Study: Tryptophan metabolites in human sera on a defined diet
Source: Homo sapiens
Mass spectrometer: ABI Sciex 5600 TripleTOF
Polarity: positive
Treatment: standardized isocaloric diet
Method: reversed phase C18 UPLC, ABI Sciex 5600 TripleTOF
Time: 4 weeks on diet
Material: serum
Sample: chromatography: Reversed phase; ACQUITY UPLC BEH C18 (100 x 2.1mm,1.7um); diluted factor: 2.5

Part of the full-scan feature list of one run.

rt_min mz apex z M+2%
17.14 291.300 3.2e2 - -
17.14 373.276 1.0e2 - -
17.14 307.256 6.7e1 - -
17.14 84.050 6.3e1 - -
17.17 309.313 3.5e2 - -
17.17 279.262 3.3e2 - -
17.17 123.109 3.2e2 - -
17.17 338.212 3.1e2 - -
17.17 349.327 2.9e2 - -
17.17 284.325 2.6e2 - -
17.17 239.177 2.6e2 - -
17.17 109.111 2.6e2 - -
17.17 282.282 2.4e2 - -
17.17 384.819 2.3e2 - -
17.17 136.074 2.3e2 - -
17.17 114.145 2.2e2 - -
17.17 431.400 2.2e2 - -
17.17 143.972 1.9e2 - -
17.17 299.176 1.8e2 - -
17.17 90.514 1.7e2 - -
17.17 465.433 1.7e2 - -
17.17 447.399 1.7e2 - -
17.17 442.354 1.6e2 - -
17.17 97.108 1.5e2 - -
17.17 185.133 1.4e2 - -
17.17 267.150 1.3e2 - -
17.17 103.964 1.2e2 - -
17.17 121.039 1.1e2 - -
17.17 96.968 1.0e2 - -
17.17 158.168 9.9e1 - -
17.17 115.103 8.4e1 - -
17.21 255.222 9.1e1 - -
17.21 229.166 8.2e1 - -
17.21 213.169 6.6e1 - -
17.21 196.125 6.4e1 - -
17.21 61.011 6.1e1 - -
17.21 102.099 4.5e1 - -
17.25 363.345 3.5e2 2 -
17.25 487.416 3.4e2 - -
17.25 283.296 2.9e2 - -
17.25 342.318 2.5e2 - -
17.25 396.371 2.5e2 2 -
17.25 417.325 2.4e2 - -
17.25 171.117 2.2e2 - -
17.25 321.244 2.2e2 - -
17.25 253.243 2.1e2 - -
17.25 250.205 2.1e2 - -
17.25 241.278 2.1e2 - -
17.25 236.192 2.0e2 - -
17.25 395.376 2.0e2 - -
17.25 445.375 1.7e2 - -
17.25 481.316 1.6e2 - -
17.25 311.183 1.6e2 - -
17.25 239.115 1.6e2 - -
17.25 245.253 1.5e2 - -
17.25 383.412 1.5e2 - -
17.25 275.191 1.4e2 - -
17.25 395.412 1.3e2 - -
17.25 395.306 1.3e2 - -
17.25 391.882 1.3e2 - -
17.25 341.218 1.3e2 - -
17.25 153.105 1.2e2 - -
17.25 97.960 1.1e2 - -
17.25 373.314 9.8e1 - -
17.25 369.845 9.2e1 - -
17.25 165.108 9.1e1 - -
17.25 259.216 8.7e1 - -
17.25 121.111 7.5e1 - -
17.29 480.387 1.0e2 - -
17.29 149.107 5.5e1 - -
17.33 431.441 1.5e2 - -
17.33 393.880 1.2e2 - -
17.33 422.311 1.1e2 2 -
17.33 493.448 1.1e2 - -
17.33 403.399 8.9e1 - -
17.33 341.343 8.5e1 - -
17.37 342.821 1.3e2 - -
17.37 408.797 1.2e2 - -
17.37 403.824 9.0e1 - -
17.37 295.185 8.7e1 - -
17.37 321.271 7.7e1 - -
17.40 429.370 3.6e2 - -
17.40 195.121 3.5e2 - -
17.40 372.362 3.5e2 - -
17.40 319.230 2.9e2 - -
17.40 351.333 2.6e2 - -
17.40 298.343 1.9e2 - -
17.40 381.322 1.9e2 - -
17.40 394.347 1.8e2 - -
17.40 264.298 1.7e2 - -
17.40 215.148 1.7e2 - -
17.40 237.135 1.6e2 - -
17.40 234.115 1.6e2 - -
17.40 430.303 1.5e2 - -
17.40 343.212 1.4e2 - -
17.40 188.072 1.2e2 - -
17.40 423.318 1.2e2 - -
17.40 242.311 1.1e2 - -
17.40 185.133 1.1e2 - -
17.40 275.194 1.1e2 - -
